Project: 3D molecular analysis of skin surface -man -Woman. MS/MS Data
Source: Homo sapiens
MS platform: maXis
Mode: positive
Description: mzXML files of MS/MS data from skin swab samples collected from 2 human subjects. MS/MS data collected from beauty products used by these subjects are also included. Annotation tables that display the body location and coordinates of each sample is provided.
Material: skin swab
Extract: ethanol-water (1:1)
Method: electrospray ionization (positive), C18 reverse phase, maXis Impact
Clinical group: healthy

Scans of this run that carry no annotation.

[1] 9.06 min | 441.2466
vs [>70%]: m/z 124.1223 133.1026 143.8892 176.0222 209.0943 265.9589 270.9800 302.9722 334.8529 438.7663

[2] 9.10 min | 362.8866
m [10-30%]: m/z 281.1768 293.1268 294.9421 360.1171 361.1036 361.2231
s [30-70%]: m/z 158.9658 336.9758 361.1324
vs [>70%]: m/z 226.9526

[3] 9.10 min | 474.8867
m [10-30%]: m/z 132.9925 135.0063 158.9662 223.9050 226.9512 268.9597 272.9361 295.9306 473.3427
vs [>70%]: m/z 270.9799

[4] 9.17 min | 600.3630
s [30-70%]: m/z 117.0973 135.0066 200.8022 214.1640 226.9705 456.3194 464.9148 509.9052 582.0727
vs [>70%]: m/z 272.1953

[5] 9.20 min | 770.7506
m [10-30%]: m/z 365.1085 703.8701 767.9930
s [30-70%]: m/z 158.9688 294.9444 364.8842 498.8973 634.8763 702.8654
vs [>70%]: m/z 226.9540

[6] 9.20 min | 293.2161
m [10-30%]: m/z 139.9190 142.1235 158.9660 159.9563 161.1389 223.1286 273.2202 274.2268 291.2323
vs [>70%]: m/z 160.1362

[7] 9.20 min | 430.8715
m [10-30%]: m/z 155.1830 195.0604 211.1599 219.8000 298.0294 363.9421 428.3193 429.2407
s [30-70%]: m/z 429.3172
vs [>70%]: m/z 226.9513

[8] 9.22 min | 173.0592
s [30-70%]: m/z 132.9649
vs [>70%]: m/z 130.0396 141.0013 157.0950

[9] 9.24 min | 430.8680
m [10-30%]: m/z 117.0391 197.0888 312.3087 362.9183 429.1652 429.2388 429.3170 429.3282
s [30-70%]: m/z 228.9552
vs [>70%]: m/z 226.9534

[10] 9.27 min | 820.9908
s [30-70%]: m/z 98.9230 195.0661 253.0798 256.9630 316.0231 615.1528 817.4431 818.6697 819.2306
vs [>70%]: m/z 817.5380

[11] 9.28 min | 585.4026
s [30-70%]: m/z 284.9298 315.0013 316.0122 355.1579 362.9329 579.0518 582.0724
vs [>70%]: m/z 226.9542 581.8468 583.5137

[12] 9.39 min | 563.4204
m [10-30%]: m/z 560.3777
s [30-70%]: m/z 255.2810 291.1571 294.9402 362.9258 430.9209 530.8023 561.3894 561.4430
vs [>70%]: m/z 226.9518

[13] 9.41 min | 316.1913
s [30-70%]: m/z 133.9878 158.9649 179.0580 217.0235 238.2011 243.8204 253.1869 281.0238 284.2983
vs [>70%]: m/z 314.2192

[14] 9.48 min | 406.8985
m [10-30%]: m/z 101.0979 203.0699 292.9904 338.9658 405.0544
s [30-70%]: m/z 135.0069 135.0288 271.9906 405.1833
vs [>70%]: m/z 270.9763

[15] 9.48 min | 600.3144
s [30-70%]: m/z 363.0919 374.2369 465.1478 528.8698 597.3696 598.6950
vs [>70%]: m/z 184.8288 362.9241 464.9204 598.4051

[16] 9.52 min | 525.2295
vs [>70%]: m/z 128.9593 231.0504 298.3518 299.3494 345.0189 400.1746 505.3085 506.3558 522.5952 523.5984

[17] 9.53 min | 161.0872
s [30-70%]: m/z 90.9805 92.0637 99.8571 116.0486 131.0808 144.0777 146.0069 147.0951
vs [>70%]: m/z 146.0926 147.1100

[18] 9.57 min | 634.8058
m [10-30%]: m/z 270.9836 347.1593 396.1846 563.3148 632.4455 632.4980
s [30-70%]: m/z 294.9364
vs [>70%]: m/z 226.9534 362.9248 430.9164

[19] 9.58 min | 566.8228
m [10-30%]: m/z 135.0031 158.9666 362.9315 363.9360 457.1145 468.1528 526.9352 533.3414 565.3068
vs [>70%]: m/z 430.9118

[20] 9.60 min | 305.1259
m [10-30%]: m/z 246.8907
s [30-70%]: m/z 144.9150 190.9493 303.1385
vs [>70%]: m/z 235.1673 303.1102

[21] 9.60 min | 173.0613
s [30-70%]: m/z 161.1159
vs [>70%]: m/z 158.1217

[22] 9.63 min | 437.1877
s [30-70%]: m/z 215.9812 270.9800 298.9814 300.9921 371.9229 435.2160
vs [>70%]: m/z 245.0992 327.2423 397.1988 437.1823

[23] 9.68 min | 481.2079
vs [>70%]: m/z 128.9592 158.9709 207.9505 270.9175 279.7766 311.2856 371.1592 376.2023 400.8754 478.2769

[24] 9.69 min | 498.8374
m [10-30%]: m/z 158.9711 362.9245 443.7881 453.8892 495.5896 496.2997 496.3430 496.5569 497.3277
vs [>70%]: m/z 226.9535

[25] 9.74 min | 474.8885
m [10-30%]: m/z 200.9570 232.0226 286.9518 404.9380
s [30-70%]: m/z 338.9606 406.9508 473.2338 473.3434
vs [>70%]: m/z 135.0054 270.9779

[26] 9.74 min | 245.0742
s [30-70%]: m/z 198.1404 243.0443 243.0846
vs [>70%]: m/z 133.1462 137.0037 162.8558 175.8295 177.0665 243.1125 245.0712

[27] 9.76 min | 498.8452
m [10-30%]: m/z 176.2227 227.9616 228.7784 362.9219 430.9135 431.9345 433.2009 496.4328 497.3288
vs [>70%]: m/z 226.9534

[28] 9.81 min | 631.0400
m [10-30%]: m/z 387.1222 409.2456 447.8982 471.4903 547.3698 600.3896
s [30-70%]: m/z 430.9143 629.3865
vs [>70%]: m/z 226.9523 362.9264

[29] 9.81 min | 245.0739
s [30-70%]: m/z 243.0471
vs [>70%]: m/z 135.0008 213.1419

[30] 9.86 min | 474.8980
m [10-30%]: m/z 232.1256 268.9398 472.2732
s [30-70%]: m/z 135.0058 289.0896 339.0681 415.4528 472.3337 473.3366
vs [>70%]: m/z 270.9785

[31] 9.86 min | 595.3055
vs [>70%]: m/z 252.8799 323.0370 430.9274 487.8643 525.2985 562.3706 591.8973 593.2510 593.4407 593.6609

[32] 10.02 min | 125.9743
s [30-70%]: m/z 123.9670 124.1051
vs [>70%]: m/z 124.0891

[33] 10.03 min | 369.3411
m [10-30%]: m/z 77.9141 169.0149 221.2148 268.2675 278.8086 300.2726 327.2022 331.3584 341.0823
vs [>70%]: m/z 324.3263

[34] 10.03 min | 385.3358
s [30-70%]: m/z 213.0692 216.0159 264.0375 266.1661 284.0094 325.3319 360.2415 383.2010 383.4057
vs [>70%]: m/z 324.3258

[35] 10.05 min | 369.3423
s [30-70%]: m/z 117.9965 135.9804 165.9862 200.9791 217.1990 218.9680 269.7164
vs [>70%]: m/z 235.1149 324.3262 325.3652
